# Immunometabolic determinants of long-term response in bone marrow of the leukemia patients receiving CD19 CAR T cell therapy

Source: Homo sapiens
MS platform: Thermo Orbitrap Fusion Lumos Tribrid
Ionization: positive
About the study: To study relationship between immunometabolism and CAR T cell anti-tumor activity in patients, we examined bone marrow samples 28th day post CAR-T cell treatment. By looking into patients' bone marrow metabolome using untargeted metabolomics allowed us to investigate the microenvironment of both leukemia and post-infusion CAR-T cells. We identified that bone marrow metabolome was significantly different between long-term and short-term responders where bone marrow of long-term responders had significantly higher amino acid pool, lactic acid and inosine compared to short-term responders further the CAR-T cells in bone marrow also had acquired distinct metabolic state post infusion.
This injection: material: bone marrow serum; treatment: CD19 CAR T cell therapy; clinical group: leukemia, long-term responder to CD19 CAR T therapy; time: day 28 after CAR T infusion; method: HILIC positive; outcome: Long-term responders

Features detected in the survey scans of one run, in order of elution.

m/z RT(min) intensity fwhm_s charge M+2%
221.0922 5.72 3.4e5 23 - -
197.1284 5.72 2.6e5 12 - -
227.1279 5.72 2.2e5 3 - -
291.2532 5.72 2.0e5 25 - -
308.1841 5.72 1.7e5 3 - -
663.4534 5.72 1.6e5 22 - -
152.0567 5.73 1.3e6 5 - -
248.0755 5.73 6.7e5 4 - -
130.0611 5.73 5.6e5 6 - -
521.2717 5.73 2.5e5 4 - -
287.2371 5.73 2.2e5 3 - -
274.2014 5.73 1.6e5 3 - -
124.0869 5.74 1.6e6 8 1 -
138.0549 5.74 7.0e5 8 1 -
493.1678 5.74 3.4e5 2 - -
234.1966 5.74 1.9e5 18 - -
73.0760 5.74 1.6e5 4 - -
240.1020 5.75 3.0e5 8 - -
516.3164 5.75 2.5e5 2 - -
472.3032 5.76 1.5e6 3 1 -
467.3478 5.76 1.2e6 2 1 -
508.3744 5.76 7.4e5 2 1 -
339.2681 5.76 7.0e5 2 1 -
485.0998 5.76 4.9e5 2 - -
330.2275 5.76 2.9e5 3 - -
196.1444 5.76 2.6e5 23 - -
91.0542 5.76 2.5e5 16 - -
479.2284 5.76 2.1e5 3 - -
321.2578 5.76 2.0e5 2 - -
488.2766 5.76 1.9e5 3 - -
99.0917 5.76 1.8e5 16 - -
463.2326 5.77 1.7e6 3 1 -
151.0866 5.77 1.3e6 3 1 -
416.3161 5.77 9.6e5 3 1 -
118.0862 5.77 4.8e5 7 - -
287.2008 5.77 4.2e5 2 - -
484.3031 5.77 3.3e5 3 - -
302.1964 5.77 2.5e5 4 - -
271.1653 5.78 4.8e5 4 - -
531.2198 5.78 4.6e5 3 - -
178.2885 5.78 3.7e5 4 - -
516.2986 5.78 2.9e5 3 - -
200.0230 5.78 1.7e5 13 - -
462.2674 5.79 1.3e6 3 1 -
533.3252 5.79 1.2e6 3 1 -
332.2433 5.79 7.9e5 3 1 -
480.2777 5.79 5.6e5 3 1 -
498.2884 5.79 3.8e5 2 - -
584.2624 5.79 3.6e5 3 - -
538.2807 5.79 3.1e5 2 - -
283.1078 5.79 2.7e5 3 - -
293.1474 5.79 1.5e5 2 - -
299.1392 5.80 1.5e6 3 1 -
585.2703 5.80 8.4e5 3 1 -
560.1142 5.80 3.3e5 3 1 -
400.1869 5.80 3.0e5 3 - -
72.0807 5.80 2.7e5 3 - -
74.0984 5.80 1.9e5 10 - -
304.0563 5.80 1.8e5 3 - -
309.0678 5.81 7.5e5 2 - -
284.1858 5.81 4.2e5 3 - -
190.0499 5.82 5.2e5 3 - -
272.1858 5.83 1.0e6 3 1 -
140.0019 5.84 1.0e6 20 1 -
199.0012 5.84 8.3e5 23 - -
104.1018 5.84 7.4e5 2 - -
125.1072 5.84 6.7e5 3 - -
129.1021 5.84 5.4e5 2 - -
200.9966 5.84 3.3e5 22 - -
88.0757 5.84 3.2e5 8 - -
157.9746 5.84 2.0e5 20 - -
139.9879 5.84 1.8e5 21 - -
494.2847 5.84 1.6e5 5 - -
120.0807 5.85 7.7e5 4 1 -
458.3476 5.85 7.5e5 3 1 -
181.0285 5.85 7.4e5 20 - -
450.0512 5.85 1.9e5 3 - -
347.1678 5.85 1.8e5 6 - -
386.2382 5.85 1.7e5 4 - -
137.1073 5.85 1.7e5 5 - -
124.0869 5.86 1.6e6 12 - -
129.1022 5.86 1.0e6 3 1 -
532.2513 5.86 7.7e5 6 1 -
444.3794 5.86 2.1e5 4 - -
180.1020 5.86 1.6e5 13 - -
342.2121 5.86 1.6e5 4 - -
126.1364 5.87 6.9e5 11 - -
118.0862 5.87 4.4e5 8 - -
537.8787 5.87 3.8e5 16 1 -
261.0676 5.87 3.0e5 5 - -
301.1184 5.87 2.6e5 8 1 -
554.9049 5.87 1.9e5 12 - -
156.9840 5.87 1.9e5 3 - -
303.0953 5.87 1.6e5 3 - -
113.0458 5.87 1.6e5 21 - -
504.2753 5.88 6.0e5 3 1 -
80.1310 5.88 4.3e5 10 - -
486.2644 5.88 2.6e5 3 1 -
517.3302 5.89 1.4e6 4 1 -
482.2932 5.89 7.0e5 3 1 -
499.3198 5.89 6.2e5 4 1 -
293.0730 5.89 5.0e5 3 1 35
137.0458 5.89 4.4e5 5 - -
500.3038 5.89 4.3e5 4 1 -
170.0448 5.89 3.4e5 2 - -
524.2486 5.89 2.6e5 2 - -
574.1582 5.89 2.1e5 3 - -
257.1497 5.90 4.1e5 3 - -
85.0760 5.90 2.7e5 5 - -
456.3319 5.92 4.1e5 3 1 -
126.1364 5.93 5.6e5 3 - -
115.0866 5.93 2.6e5 4 - -
213.1597 5.94 8.3e5 3 1 -
304.1756 5.94 3.2e5 3 - -
107.0491 5.94 2.6e5 5 - -
265.1770 5.96 1.3e6 10 1 -
106.0862 5.96 3.7e5 6 - -
206.1400 5.96 2.8e5 12 1 -
74.0600 5.96 2.5e5 4 - -
170.1288 5.97 3.8e5 5 - -
88.0757 5.97 3.4e5 10 - -
207.1240 5.97 2.4e5 6 1 -
517.3302 5.98 2.8e5 2 - -
156.1131 5.99 3.9e5 4 1 -
280.1544 6.00 5.2e5 3 - -
258.1701 6.00 1.8e5 5 1 -
713.0664 6.03 1.1e6 8 - -
179.0406 6.03 1.1e6 9 - -
246.1701 6.03 8.9e5 6 1 -
715.0634 6.03 8.4e5 8 1 -
338.0503 6.03 7.1e5 10 - -
719.0575 6.03 2.2e5 8 - -
339.0486 6.03 2.0e5 9 - -
391.0535 6.03 1.6e5 8 - -
340.0472 6.04 5.7e5 8 - -
304.2121 6.04 4.3e5 3 1 -
287.0442 6.04 4.1e5 8 - -
336.0533 6.04 3.1e5 9 - -
393.0505 6.04 1.6e5 8 - -
283.0500 6.05 3.9e5 8 - -
181.0376 6.05 3.4e5 8 - -
177.0436 6.06 1.1e6 8 - -
711.0694 6.06 9.5e5 9 1 -
285.0471 6.06 6.4e5 8 - -
717.0604 6.06 4.9e5 8 - -
709.0723 6.06 4.7e5 9 1 -
277.0779 6.06 3.4e5 4 1 29
342.0442 6.06 2.2e5 8 - -
446.0537 6.06 2.2e5 8 - -
444.0567 6.06 1.6e5 9 - -
106.0862 6.07 3.3e5 4 - -
289.0413 6.07 1.5e5 8 - -
208.1161 6.08 8.9e5 4 1 -
207.1128 6.08 6.2e5 4 - -
126.1364 6.10 5.6e5 7 - -
118.0862 6.10 3.0e5 7 - -
111.0552 6.11 4.3e5 4 - -
540.1743 6.12 7.8e5 3 1 -
125.1073 6.12 5.7e5 4 - -
364.1425 6.12 4.6e5 3 1 -
231.0977 6.12 1.5e5 4 - -
428.0693 6.13 5.4e5 5 1 11
95.0855 6.13 5.0e5 3 - -
137.0961 6.13 5.0e5 3 - -
130.0499 6.13 4.7e5 2 - -
91.0542 6.13 4.7e5 3 - -
80.1310 6.13 4.6e5 8 - -
384.0795 6.13 2.8e5 5 - -
117.0481 6.13 2.6e5 2 - -
119.0855 6.13 2.4e5 3 - -
109.1012 6.13 2.3e5 4 - -
84.0444 6.13 2.2e5 3 - -
155.1066 6.13 1.9e5 3 - -
144.9822 6.14 6.0e5 21 - -
146.9804 6.14 2.7e5 21 - -
603.2926 6.14 2.3e5 2 1 -
361.2737 6.14 2.1e5 3 - -
74.0600 6.15 2.5e5 9 - -
224.1282 6.15 2.5e5 3 - -
126.1364 6.16 6.8e5 3 - -
581.3079 6.16 1.7e5 2 - -
487.2856 6.16 1.5e5 2 - -
117.1135 6.16 1.5e5 3 - -
118.0862 6.17 8.6e5 6 - -
532.2513 6.17 6.9e5 44 - -
106.0862 6.17 4.5e5 6 - -
369.0797 6.18 7.9e5 6 1 7
199.1012 6.18 6.9e5 6 - -
81.0447 6.18 4.1e5 16 - -
579.2925 6.18 2.3e5 3 1 -
182.0747 6.18 2.2e5 7 - -
435.0514 6.18 1.9e5 7 - -
597.3033 6.18 1.7e5 2 - -
80.1310 6.19 5.1e5 3 - -
246.1238 6.19 4.3e5 4 1 -
132.1019 6.19 3.5e5 5 - -
337.2738 6.19 3.1e5 3 - -
438.2978 6.19 1.5e5 4 - -
279.0933 6.20 3.4e5 31 - -
152.0706 6.20 3.1e5 4 - -
622.3641 6.21 3.6e5 4 1 -
146.1176 6.21 3.3e5 5 - -
244.1545 6.21 3.0e5 3 - -
130.0499 6.21 2.6e5 3 - -
287.1004 6.21 2.4e5 2 - -
509.3346 6.22 1.7e6 3 1 -
106.0862 6.22 8.0e5 3 - -
540.1742 6.22 5.3e5 3 - -
364.1424 6.22 4.1e5 3 - -
533.2546 6.22 2.5e5 43 - -
416.0694 6.22 1.6e5 12 - -
578.3380 6.23 1.0e6 4 1 6
124.0869 6.23 7.7e5 29 - -
132.1019 6.23 6.2e5 3 - -
74.0600 6.23 3.2e5 33 - -
152.0473 6.24 2.2e5 14 - -
225.1599 6.24 1.8e5 19 - -
113.0458 6.24 1.5e5 12 - -
100.1121 6.25 2.4e5 7 - -
118.0862 6.26 1.3e6 4 - -
101.0709 6.26 3.0e5 22 - -
156.9840 6.26 2.2e5 12 - -
266.1655 6.26 2.2e5 26 - -
86.0964 6.27 1.6e6 6 1 -
299.1392 6.27 5.9e5 12 - -
99.0665 6.27 2.2e5 4 - -
473.2593 6.27 2.0e5 5 - -
495.2408 6.27 2.0e5 4 - -
134.1175 6.28 4.0e5 4 - -
259.0496 6.28 3.5e5 3 - -
112.0505 6.28 3.1e5 3 - -
444.3795 6.28 2.9e5 20 1 -
88.0505 6.28 2.7e5 4 - -
253.1046 6.28 1.7e5 11 - -
244.0928 6.28 1.6e5 2 - -
470.2663 6.29 3.1e5 12 1 -
139.9879 6.29 1.8e5 12 - -
552.2599 6.29 1.6e5 5 - -
547.3043 6.30 1.1e6 7 1 -
81.0447 6.30 4.2e5 6 - -
122.0964 6.30 3.9e5 46 - -
429.2329 6.30 3.9e5 5 - -
451.2148 6.30 2.9e5 4 - -
223.1177 6.30 2.3e5 5 - -
157.9746 6.30 2.3e5 11 - -
250.1187 6.30 2.3e5 4 - -
245.0996 6.30 2.1e5 3 - -
448.3057 6.31 3.5e5 5 1 -
574.2416 6.31 2.2e5 5 1 -
83.0603 6.32 8.7e5 40 - -
245.0769 6.32 7.3e5 3 - -
267.0588 6.32 6.8e5 3 - -
407.1887 6.32 4.2e5 3 - -
488.2978 6.32 2.8e5 4 1 -
85.0284 6.32 1.8e5 3 - -
118.0862 6.32 1.5e6 6 - -
466.3159 6.32 8.6e5 5 1 -
385.2067 6.32 7.6e5 5 1 -
483.3425 6.32 4.3e5 5 1 -
209.0557 6.32 4.0e5 3 - -
105.0658 6.32 3.5e5 7 - -
337.2526 6.32 1.7e5 5 1 -
155.0451 6.32 1.7e5 3 - -
412.2848 6.33 1.6e6 5 1 -
103.0865 6.33 1.2e6 2 - -
430.2950 6.33 9.1e5 5 1 -
380.2558 6.33 5.7e5 3 - -
362.0887 6.33 5.2e5 2 - -
89.0709 6.33 4.6e5 10 - -
211.1441 6.33 3.3e5 14 - -
156.1131 6.33 2.2e5 29 - -
130.0975 6.33 2.2e5 8 - -
264.2685 6.33 2.0e5 3 - -
496.3396 6.33 1.5e5 32 - -
142.0863 6.34 6.6e5 5 - -
363.1624 6.34 3.7e5 9 - -
87.0553 6.34 2.0e5 22 - -
341.1805 6.35 1.1e6 5 1 -
252.0197 6.35 5.7e5 30 - -
115.0866 6.35 3.4e5 5 - -
321.2577 6.36 9.8e5 3 1 -
450.3213 6.36 4.4e5 3 1 -
178.2878 6.36 2.9e5 3 - -
105.0699 6.36 2.4e5 6 - -
238.1438 6.36 2.2e5 18 - -
201.1638 6.36 1.8e5 5 - -
467.3476 6.36 1.8e5 7 - -
177.1274 6.36 1.7e5 7 - -
161.1325 6.36 1.5e5 4 - -
297.1545 6.37 1.7e6 3 1 3
125.1073 6.37 9.9e5 20 - -
106.0862 6.38 1.9e6 9 1 -
319.1364 6.38 7.2e5 5 1 -
377.1664 6.38 3.2e5 43 1 -
246.1086 6.38 2.2e5 2 - -
202.1801 6.38 1.8e5 24 - -
445.1775 6.38 1.7e5 40 - -
197.0807 6.38 1.6e5 3 - -
126.1364 6.39 6.9e5 7 - -
206.1400 6.39 5.9e5 13 - -
197.1284 6.39 4.0e5 19 - -
362.0887 6.39 3.3e5 2 - -
144.0656 6.39 1.8e5 8 - -
207.1240 6.40 5.0e5 12 - -
239.1489 6.40 3.6e5 45 - -
378.2403 6.40 2.4e5 4 - -
165.1134 6.40 2.2e5 16 - -
143.1179 6.41 1.5e5 16 - -
191.0849 6.42 6.5e5 5 - -
512.2673 6.43 3.7e5 2 - -
89.0345 6.44 7.7e5 5 - -
121.0648 6.44 3.0e5 4 - -
217.1047 6.44 2.4e5 5 - -
460.2178 6.44 2.1e5 2 - -
106.0862 6.45 1.7e6 10 - -
537.8787 6.45 2.8e5 28 - -
574.2415 6.45 2.3e5 3 1 -
76.0757 6.45 1.6e5 3 - -
140.0019 6.46 1.4e6 7 1 -
152.0706 6.46 3.9e5 18 - -
97.0760 6.46 3.0e5 45 - -
554.9050 6.46 2.3e5 26 - -
216.1707 6.46 2.0e5 3 - -
280.1366 6.46 1.6e5 26 - -
110.0601 6.46 1.6e5 4 - -
162.9070 6.47 1.6e5 3 - -
166.1073 6.47 1.5e5 4 - -
118.0651 6.48 1.0e6 2 - -
145.1336 6.48 5.1e5 3 - -
296.1495 6.48 2.7e5 3 - -
203.1026 6.48 1.7e5 4 - -
140.0019 6.49 1.2e6 7 1 -
119.0684 6.49 9.7e5 2 - -
181.0285 6.49 8.5e5 13 1 -
132.0524 6.49 6.1e5 2 - -
200.9966 6.49 5.1e5 13 - -
131.0490 6.49 3.4e5 2 - -
242.1000 6.49 3.2e5 3 - -
200.0230 6.49 2.7e5 13 - -
104.0818 6.49 2.5e5 3 - -
220.1180 6.49 2.4e5 3 - -
158.0125 6.49 2.4e5 14 - -
229.0038 6.49 1.7e5 23 - -
416.0691 6.49 1.6e5 9 - -
200.1281 6.50 1.1e6 5 1 -
246.0908 6.50 5.6e5 4 - -
371.1187 6.50 3.1e5 5 - -
265.0576 6.50 2.6e5 6 - -
244.0792 6.50 2.5e5 6 - -
274.1649 6.50 1.7e5 2 - -
370.1155 6.51 4.6e5 5 - -
116.0818 6.51 2.2e5 18 - -
99.0665 6.51 1.8e5 8 - -
186.9931 6.51 1.6e5 5 - -
275.1102 6.52 1.6e6 5 1 -
144.0808 6.52 1.3e6 4 - -
253.1282 6.52 1.2e6 5 1 -
276.1806 6.52 1.1e6 4 1 -
243.0533 6.52 9.1e5 3 - -
270.1548 6.52 8.9e5 4 1 -
92.0575 6.52 5.9e5 5 - -
170.0599 6.52 4.9e5 4 - -
249.0610 6.52 4.9e5 3 - -
211.0535 6.52 4.2e5 5 - -
114.0662 6.52 3.8e5 42 - -
127.0978 6.52 3.5e5 8 - -
168.0863 6.52 3.4e5 5 - -
145.0841 6.52 3.0e5 5 - -
335.0456 6.52 2.9e5 5 - -
210.0501 6.52 2.9e5 6 - -
282.0271 6.52 2.2e5 3 - -
117.0573 6.52 2.1e5 7 - -
311.1825 6.52 2.0e5 4 - -
206.0947 6.52 1.9e5 5 - -
283.0304 6.52 1.9e5 5 - -
285.0945 6.52 1.9e5 42 - -
530.1036 6.52 1.8e5 5 - -
536.1976 6.52 1.8e5 4 1 -
389.0914 6.52 1.8e5 3 - -
115.0542 6.52 1.7e5 4 - -
264.0543 6.52 1.7e5 6 - -
160.0758 6.52 1.5e5 4 - -
146.0600 6.53 1.6e6 7 1 -
159.0917 6.53 1.5e6 4 1 -
132.0525 6.53 1.0e6 3 - -
150.0630 6.53 9.8e5 5 - -
91.0542 6.53 8.4e5 4 - -
221.0922 6.53 7.8e5 9 1 -
149.0597 6.53 7.5e5 5 - -
131.0491 6.53 7.4e5 3 - -
218.0925 6.53 6.6e5 4 - -
132.0808 6.53 6.5e5 4 - -
107.0491 6.53 6.3e5 5 - -
108.0524 6.53 6.1e5 5 - -
122.0811 6.53 4.8e5 7 - -
336.0488 6.53 4.4e5 6 - -
81.0447 6.53 4.1e5 28 - -
130.0651 6.53 3.4e5 4 - -
291.0843 6.53 2.5e5 3 - -
409.1869 6.53 2.4e5 2 - -
